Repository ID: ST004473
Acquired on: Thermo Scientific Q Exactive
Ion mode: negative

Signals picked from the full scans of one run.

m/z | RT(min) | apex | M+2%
472.037 | 17.39 | 2.7e5 | -
811.978 | 17.39 | 2.3e5 | -
796.958 | 17.39 | 2.2e5 | -
478.975 | 17.40 | 3.5e5 | -
587.964 | 17.40 | 3.3e5 | -
756.542 | 17.40 | 3.2e5 | -
886.964 | 17.40 | 2.6e5 | -
262.878 | 17.40 | 2.5e5 | -
616.985 | 17.40 | 2.2e5 | -
878.960 | 17.40 | 2.1e5 | -
775.443 | 17.40 | 2.1e5 | -
607.972 | 17.40 | 1.9e5 | -
426.737 | 17.40 | 1.7e5 | -
538.965 | 17.40 | 1.7e5 | -
868.925 | 17.41 | 4.1e5 | -
903.507 | 17.41 | 3.8e5 | -
809.524 | 17.41 | 3.6e5 | -
730.477 | 17.41 | 3.0e5 | -
344.813 | 17.41 | 2.8e5 | -
956.488 | 17.41 | 2.8e5 | -
550.623 | 17.41 | 2.8e5 | -
621.998 | 17.41 | 2.0e5 | -
575.435 | 17.41 | 1.6e5 | -
307.998 | 17.41 | 1.4e5 | -
862.505 | 17.42 | 4.2e5 | -
915.486 | 17.42 | 3.6e5 | -
183.014 | 17.42 | 3.6e5 | -
950.927 | 17.42 | 3.3e5 | -
345.219 | 17.42 | 3.2e5 | -
521.969 | 17.42 | 2.7e5 | -
918.979 | 17.42 | 2.7e5 | -
897.497 | 17.42 | 2.5e5 | -
633.979 | 17.42 | 2.5e5 | -
82.003 | 17.42 | 2.4e5 | -
118.970 | 17.42 | 2.4e5 | -
724.984 | 17.42 | 2.3e5 | -
691.185 | 17.42 | 9.3e4 | -
774.942 | 17.43 | 4.3e5 | -
756.042 | 17.43 | 3.9e5 | -
897.946 | 17.43 | 3.9e5 | -
563.013 | 17.43 | 3.3e5 | -
741.956 | 17.43 | 3.3e5 | -
644.974 | 17.43 | 3.1e5 | -
551.975 | 17.43 | 2.8e5 | -
674.981 | 17.43 | 2.7e5 | -
728.022 | 17.43 | 2.3e5 | -
124.002 | 17.43 | 2.3e5 | -
797.543 | 17.43 | 2.2e5 | -
787.989 | 17.43 | 2.1e5 | -
140.009 | 17.43 | 1.9e5 | -
492.006 | 17.43 | 1.9e5 | -
805.454 | 17.43 | 1.9e5 | -
973.527 | 17.43 | 1.8e5 | -
632.529 | 17.43 | 1.7e5 | -
141.235 | 17.43 | 1.6e5 | -
410.722 | 17.43 | 1.5e5 | -
845.466 | 17.44 | 4.1e5 | -
891.026 | 17.44 | 4.1e5 | -
468.709 | 17.44 | 4.1e5 | -
560.978 | 17.44 | 3.9e5 | -
966.960 | 17.44 | 3.5e5 | -
566.471 | 17.44 | 3.5e5 | -
942.998 | 17.44 | 3.3e5 | -
551.445 | 17.44 | 2.9e5 | -
692.974 | 17.44 | 2.6e5 | -
985.508 | 17.44 | 2.6e5 | -
701.024 | 17.44 | 2.6e5 | -
850.524 | 17.44 | 2.6e5 | -
541.966 | 17.44 | 2.4e5 | -
932.026 | 17.44 | 2.3e5 | -
715.982 | 17.44 | 2.3e5 | -
799.969 | 17.44 | 2.2e5 | -
857.445 | 17.44 | 2.0e5 | -
513.488 | 17.44 | 3.7e5 | -
717.019 | 17.44 | 3.7e5 | -
628.966 | 17.44 | 3.6e5 | -
604.516 | 17.44 | 3.4e5 | -
587.977 | 17.44 | 3.2e5 | -
471.985 | 17.44 | 3.2e5 | -
550.618 | 17.44 | 2.4e5 | -
682.938 | 17.44 | 2.1e5 | -
504.996 | 17.44 | 1.9e5 | -
636.043 | 17.44 | 1.7e5 | -
824.962 | 17.44 | 1.6e5 | -
711.959 | 17.44 | 9.6e4 | -
813.016 | 17.45 | 3.0e5 | -
603.971 | 17.45 | 2.9e5 | -
782.959 | 17.45 | 2.7e5 | -
98.975 | 17.45 | 2.5e5 | -
602.978 | 17.45 | 2.1e5 | -
722.949 | 17.45 | 1.7e5 | -
649.989 | 17.45 | 9.8e4 | -
669.966 | 17.46 | 2.8e5 | -
685.976 | 17.46 | 2.7e5 | -
717.994 | 17.46 | 2.4e5 | -
688.945 | 17.46 | 2.1e5 | -
567.986 | 17.46 | 2.1e5 | -
942.941 | 17.46 | 1.9e5 | -
586.482 | 17.46 | 1.7e5 | -
860.939 | 17.46 | 1.7e5 | -
306.198 | 17.46 | 1.6e5 | -
659.953 | 17.47 | 4.1e5 | -
412.992 | 17.47 | 4.0e5 | -
546.975 | 17.47 | 3.7e5 | -
396.972 | 17.47 | 3.5e5 | -
705.986 | 17.47 | 3.0e5 | -
562.971 | 17.47 | 3.0e5 | -
493.492 | 17.47 | 2.7e5 | -
604.958 | 17.47 | 2.3e5 | -
643.979 | 17.47 | 2.1e5 | -
746.987 | 17.47 | 1.9e5 | -
846.943 | 17.47 | 1.8e5 | -
374.014 | 17.47 | 1.7e5 | -
645.960 | 17.47 | 1.7e5 | -
484.468 | 17.47 | 1.4e5 | -
422.993 | 17.47 | 7.9e4 | -
553.960 | 17.48 | 2.6e5 | -
826.915 | 17.48 | 2.1e5 | -
525.469 | 17.48 | 1.9e5 | -
141.046 | 17.48 | 1.7e5 | -
630.960 | 17.49 | 3.7e5 | -
536.947 | 17.49 | 3.0e5 | -
561.976 | 17.49 | 2.6e5 | -
568.986 | 17.49 | 2.3e5 | -
696.932 | 17.49 | 2.1e5 | -
180.038 | 17.49 | 2.1e5 | -
744.912 | 17.49 | 2.0e5 | -
245.997 | 17.49 | 1.8e5 | -
422.968 | 17.49 | 1.8e5 | -
729.947 | 17.49 | 1.5e5 | -
180.041 | 17.49 | 1.3e5 | -
764.943 | 17.50 | 2.5e5 | -
565.941 | 17.50 | 2.4e5 | -
322.001 | 17.50 | 2.2e5 | -
512.958 | 17.50 | 1.9e5 | -
264.008 | 17.50 | 1.6e5 | -
591.971 | 17.50 | 1.5e5 | -
495.006 | 17.50 | 1.2e5 | -
606.999 | 17.50 | 1.1e5 | -
622.916 | 17.51 | 4.3e5 | -
704.920 | 17.51 | 3.7e5 | -
475.950 | 17.51 | 3.7e5 | -
98.975 | 17.51 | 3.0e5 | -
262.876 | 17.51 | 2.9e5 | -
569.934 | 17.51 | 2.5e5 | -
778.935 | 17.51 | 1.8e5 | -
121.014 | 17.51 | 1.8e5 | -
589.931 | 17.51 | 1.6e5 | -
328.001 | 17.51 | 1.2e5 | -
82.003 | 17.51 | 1.1e5 | -
443.996 | 17.51 | 1.1e5 | -
137.028 | 17.51 | 1.0e5 | -
548.957 | 17.52 | 3.9e5 | -
466.954 | 17.52 | 3.9e5 | -
577.950 | 17.52 | 3.1e5 | -
412.967 | 17.52 | 2.7e5 | -
614.929 | 17.52 | 2.6e5 | -
532.925 | 17.52 | 2.3e5 | -
662.909 | 17.52 | 2.3e5 | -
495.947 | 17.52 | 2.2e5 | -
528.932 | 17.52 | 1.8e5 | -
600.934 | 17.52 | 1.8e5 | -
299.006 | 17.52 | 7.8e4 | -
196.994 | 17.53 | 4.2e5 | -
180.931 | 17.53 | 3.1e5 | -
196.983 | 17.53 | 2.9e5 | -
518.931 | 17.53 | 1.9e5 | -
329.980 | 17.53 | 1.8e5 | -
96.977 | 17.53 | 1.5e5 | -
646.878 | 17.53 | 1.4e5 | -
126.956 | 17.53 | 8.0e4 | -
508.938 | 17.53 | 7.7e4 | -
510.943 | 17.53 | 7.6e4 | -
462.938 | 17.53 | 7.2e4 | -
533.977 | 17.53 | 6.1e4 | -
76.970 | 17.54 | 2.5e5 | -
450.923 | 17.54 | 2.4e5 | -
232.979 | 17.54 | 2.2e5 | -
564.874 | 17.54 | 1.8e5 | -
232.925 | 17.54 | 1.5e5 | -
575.987 | 17.54 | 1.5e5 | -
496.949 | 17.54 | 1.3e5 | -
242.965 | 17.54 | 7.8e4 | -
101.981 | 17.55 | 3.9e5 | -
232.965 | 17.55 | 2.9e5 | -
280.969 | 17.55 | 1.5e5 | -
369.973 | 17.55 | 1.4e5 | -
492.907 | 17.55 | 1.2e5 | -
173.957 | 17.55 | 1.0e5 | -
329.174 | 17.55 | 1.0e5 | -
84.991 | 17.55 | 9.8e4 | -
272.958 | 17.55 | 9.6e4 | -
436.964 | 17.55 | 8.6e4 | -
362.972 | 17.55 | 7.7e4 | -
287.969 | 17.55 | 7.6e4 | -
353.941 | 17.55 | 7.6e4 | -
158.970 | 17.55 | 7.2e4 | -
458.910 | 17.56 | 3.8e5 | -
222.915 | 17.56 | 3.4e5 | -
384.951 | 17.56 | 3.2e5 | -
368.920 | 17.56 | 2.5e5 | -
416.899 | 17.56 | 2.2e5 | -
304.855 | 17.56 | 1.3e5 | -
498.903 | 17.56 | 1.2e5 | -
271.946 | 17.56 | 1.1e5 | -
451.975 | 17.56 | 9.5e4 | -
520.910 | 17.56 | 6.9e4 | -
302.948 | 17.57 | 3.5e5 | -
436.928 | 17.57 | 2.8e5 | -
330.964 | 17.57 | 2.3e5 | -
388.922 | 17.57 | 2.1e5 | -
158.939 | 17.57 | 1.9e5 | -
354.925 | 17.57 | 1.7e5 | -
482.871 | 17.57 | 1.4e5 | -
99.926 | 17.57 | 1.1e5 | -
542.892 | 17.57 | 7.4e4 | -
114.934 | 17.57 | 6.9e4 | -
490.915 | 17.57 | 6.2e4 | -
138.971 | 17.57 | 5.1e4 | -
259.986 | 17.57 | 4.8e4 | -
220.945 | 17.58 | 3.6e5 | -
98.975 | 17.58 | 2.5e5 | -
286.917 | 17.58 | 2.4e5 | -
180.933 | 17.58 | 2.1e5 | -
141.967 | 17.58 | 1.8e5 | -
246.859 | 17.58 | 1.3e5 | -
438.907 | 17.58 | 1.1e5 | -
410.904 | 17.58 | 1.0e5 | -
392.881 | 17.58 | 9.1e4 | -
276.950 | 17.58 | 8.6e4 | -
474.883 | 17.58 | 7.6e4 | -
378.886 | 17.58 | 6.7e4 | -
414.946 | 17.58 | 6.7e4 | -
238.958 | 17.58 | 6.4e4 | -
604.867 | 17.58 | 6.1e4 | -
435.944 | 17.58 | 5.6e4 | -
141.194 | 17.58 | 5.1e4 | -
160.962 | 17.58 | 4.9e4 | -
222.943 | 17.58 | 4.6e4 | -
334.896 | 17.59 | 3.3e5 | -
141.042 | 17.59 | 2.4e5 | -
201.020 | 17.59 | 2.2e5 | -
247.105 | 17.59 | 1.6e5 | -
408.912 | 17.59 | 8.9e4 | -
346.912 | 17.59 | 8.9e4 | -
412.883 | 17.59 | 7.6e4 | -
506.832 | 17.59 | 7.6e4 | -
312.914 | 17.59 | 7.2e4 | -
612.797 | 17.59 | 6.0e4 | -
164.957 | 17.59 | 5.9e4 | -
484.851 | 17.59 | 5.1e4 | -
494.886 | 17.59 | 4.5e4 | -
345.962 | 17.59 | 4.0e4 | -
268.924 | 17.60 | 3.9e5 | -
144.975 | 17.60 | 3.8e5 | -
306.919 | 17.60 | 2.3e5 | -
298.932 | 17.60 | 2.2e5 | -
400.868 | 17.60 | 2.1e5 | -
198.966 | 17.60 | 1.9e5 | -
326.909 | 17.60 | 1.3e5 | -
264.908 | 17.60 | 1.3e5 | -
164.978 | 17.60 | 1.1e5 | -
202.953 | 17.60 | 9.9e4 | -
356.904 | 17.60 | 8.8e4 | -
262.929 | 17.60 | 8.6e4 | -
278.932 | 17.60 | 8.6e4 | -
114.980 | 17.60 | 7.5e4 | -
320.914 | 17.60 | 7.5e4 | -
80.012 | 17.60 | 7.0e4 | -
352.006 | 17.60 | 6.6e4 | -
330.880 | 17.60 | 6.2e4 | -
402.917 | 17.60 | 6.1e4 | -
264.953 | 17.60 | 5.8e4 | -
138.999 | 17.60 | 5.4e4 | -
328.795 | 17.60 | 4.8e4 | -
262.980 | 17.60 | 4.1e4 | -
99.038 | 17.60 | 3.1e5 | -
248.961 | 17.60 | 1.8e5 | -
272.922 | 17.60 | 1.7e5 | -
141.000 | 17.60 | 1.1e5 | -
254.961 | 17.60 | 9.4e4 | -
389.291 | 17.60 | 7.5e4 | -
440.886 | 17.60 | 7.0e4 | -
190.955 | 17.60 | 6.0e4 | -
140.982 | 17.60 | 5.4e4 | -
367.882 | 17.60 | 4.8e4 | -
130.060 | 17.61 | 1.0e5 | -
205.064 | 17.61 | 8.5e4 | -
328.901 | 17.61 | 7.2e4 | -
440.861 | 17.61 | 6.9e4 | -
220.918 | 17.61 | 5.4e4 | -
346.957 | 17.61 | 4.8e4 | -
124.052 | 17.61 | 4.6e4 | -
436.844 | 17.61 | 4.2e4 | -
206.950 | 17.62 | 1.4e5 | -
244.906 | 17.62 | 1.0e5 | -
258.047 | 17.62 | 7.1e4 | -
179.049 | 17.62 | 5.7e4 | -
249.956 | 17.62 | 4.0e4 | -
417.322 | 17.62 | 3.7e4 | -
113.024 | 17.63 | 5.9e4 | -
82.003 | 17.64 | 4.7e4 | -
177.987 | 17.64 | 4.5e4 | -
98.975 | 17.65 | 2.1e5 | -
180.932 | 17.65 | 1.4e5 | -
182.989 | 17.65 | 1.3e5 | -
198.937 | 17.65 | 7.7e4 | -
148.051 | 17.65 | 4.4e4 | -
88.998 | 17.65 | 3.9e4 | -
260.892 | 17.66 | 1.0e5 | -
96.960 | 17.67 | 1.6e5 | -
178.897 | 17.67 | 4.9e4 | -
134.973 | 17.68 | 3.2e5 | -
96.939 | 17.68 | 2.0e5 | -
224.916 | 17.68 | 1.6e5 | -
162.893 | 17.68 | 3.9e4 | -
73.029 | 17.69 | 3.5e5 | -
159.009 | 17.69 | 4.9e4 | -
122.968 | 17.69 | 4.7e4 | -
256.996 | 17.70 | 7.2e4 | -
214.940 | 17.70 | 7.2e4 | -
127.997 | 17.71 | 2.9e5 | -
140.965 | 17.72 | 2.2e5 | -
123.902 | 17.73 | 5.5e4 | -
130.060 | 17.74 | 8.3e4 | -
96.940 | 17.75 | 2.0e5 | -
136.962 | 17.75 | 7.5e4 | -
248.987 | 17.75 | 4.9e4 | -
283.029 | 17.75 | 4.9e4 | -
118.952 | 17.76 | 1.4e5 | -
158.944 | 17.76 | 5.6e4 | -
114.936 | 17.77 | 5.7e4 | -
156.998 | 17.78 | 1.8e5 | -
180.952 | 17.79 | 5.3e4 | -
96.939 | 17.80 | 2.7e5 | -
365.052 | 17.80 | 7.5e4 | -
95.010 | 17.81 | 1.0e5 | -
145.971 | 17.81 | 4.5e4 | -
96.960 | 17.83 | 1.8e5 | -
94.951 | 17.83 | 1.2e5 | -
244.964 | 17.84 | 5.6e4 | -
130.061 | 17.87 | 7.7e4 | -
88.997 | 17.87 | 4.2e4 | -
96.985 | 17.88 | 6.2e4 | -
122.036 | 17.90 | 3.9e4 | -
78.982 | 17.93 | 7.7e4 | -
131.035 | 17.93 | 5.5e4 | -
130.061 | 17.94 | 8.0e4 | -
154.940 | 17.94 | 5.8e4 | -
173.031 | 17.95 | 7.2e4 | -
140.963 | 17.96 | 3.2e5 | -
97.000 | 17.96 | 2.7e5 | -
145.154 | 17.96 | 2.2e5 | -
145.042 | 17.96 | 1.4e5 | -
95.010 | 17.96 | 1.2e5 | -
173.177 | 17.96 | 1.1e5 | -
155.065 | 17.96 | 1.1e5 | -
78.981 | 17.96 | 8.3e4 | -
89.051 | 17.96 | 4.6e4 | -
181.059 | 17.97 | 4.1e4 | -
96.960 | 17.98 | 2.1e5 | -
96.985 | 17.98 | 7.2e4 | -
333.066 | 17.98 | 4.0e4 | -
145.043 | 17.99 | 2.5e5 | -
97.000 | 17.99 | 2.1e5 | -
78.981 | 17.99 | 7.3e4 | -
230.076 | 18.00 | 2.3e5 | -
145.154 | 18.00 | 2.0e5 | -
267.094 | 18.00 | 1.6e5 | -
94.951 | 18.00 | 1.2e5 | -
173.178 | 18.00 | 1.1e5 | -
131.035 | 18.00 | 8.1e4 | -
98.975 | 18.00 | 6.8e4 | -
337.111 | 18.00 | 6.7e4 | -
291.055 | 18.00 | 4.4e4 | -
96.939 | 18.01 | 2.6e5 | -
235.079 | 18.01 | 8.0e4 | -
154.940 | 18.01 | 6.0e4 | -
185.091 | 18.02 | 4.1e5 | -
229.081 | 18.03 | 2.0e5 | -
243.075 | 18.03 | 1.2e5 | -
94.951 | 18.03 | 1.1e5 | -
277.089 | 18.03 | 1.1e5 | -
347.060 | 18.03 | 1.0e5 | -
78.936 | 18.03 | 8.0e4 | -
257.087 | 18.03 | 5.3e4 | -
96.939 | 18.04 | 2.5e5 | -
146.095 | 18.04 | 2.0e5 | -
309.105 | 18.04 | 1.2e5 | -
369.042 | 18.04 | 3.8e4 | -
173.177 | 18.05 | 1.5e5 | -
98.974 | 18.05 | 1.5e5 | -
95.010 | 18.05 | 1.3e5 | -
78.981 | 18.05 | 8.8e4 | -
97.000 | 18.06 | 2.7e5 | -
99.038 | 18.06 | 6.4e4 | -
131.130 | 18.06 | 5.5e4 | -
110.072 | 18.06 | 5.0e4 | -
93.046 | 18.07 | 9.5e4 | -
174.101 | 18.08 | 2.1e5 | -
